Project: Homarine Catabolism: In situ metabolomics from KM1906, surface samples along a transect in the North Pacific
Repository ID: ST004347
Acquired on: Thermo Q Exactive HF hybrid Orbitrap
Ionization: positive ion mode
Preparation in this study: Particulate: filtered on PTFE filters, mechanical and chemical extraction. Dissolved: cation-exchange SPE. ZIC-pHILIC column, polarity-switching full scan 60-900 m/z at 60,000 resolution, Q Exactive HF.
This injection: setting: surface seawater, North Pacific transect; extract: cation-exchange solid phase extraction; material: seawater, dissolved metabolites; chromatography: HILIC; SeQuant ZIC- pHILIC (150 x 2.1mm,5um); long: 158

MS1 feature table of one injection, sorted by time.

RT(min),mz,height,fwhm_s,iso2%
8.65,165.058,2.7e4,12,-
8.65,182.048,2.0e4,35,-
8.65,314.147,1.6e4,48,-
8.67,166.050,4.9e4,85,-
8.67,104.108,4.8e4,43,-
8.67,105.068,1.8e4,29,-
8.67,228.123,1.7e4,33,-
8.67,156.102,1.6e4,11,-
8.67,189.124,1.6e4,16,-
8.70,129.103,2.4e4,26,-
8.70,108.081,2.3e4,117,-
8.70,129.066,2.1e4,25,-
8.70,420.847,1.8e4,17,-
8.70,322.843,1.8e4,20,-
8.72,139.050,1.0e5,23,-
8.72,96.056,4.5e4,10,-
8.72,166.087,2.1e4,25,-
8.72,320.845,1.9e4,16,-
8.72,128.071,1.8e4,17,-
8.72,97.065,1.8e4,4,-
8.72,115.087,1.7e4,13,-
8.73,216.096,3.9e4,64,-
8.73,106.066,2.0e4,12,-
8.73,105.034,1.7e4,8,-
8.75,217.119,2.3e4,32,-
8.75,70.041,1.9e4,9,-
8.75,97.051,1.7e4,7,-
8.75,102.067,1.7e4,71,-
8.76,207.049,3.3e4,18,-
8.76,112.040,3.0e4,19,-
8.76,157.074,2.7e4,20,-
8.76,111.069,2.5e4,18,-
8.76,164.890,2.2e4,25,-
8.76,445.165,1.8e4,40,-
8.76,166.888,1.7e4,18,-
8.78,125.131,7.6e4,19,-
8.78,229.031,2.3e4,17,-
8.78,114.055,2.2e4,24,-
8.78,110.061,1.9e4,31,-
8.78,552.871,1.7e4,9,-
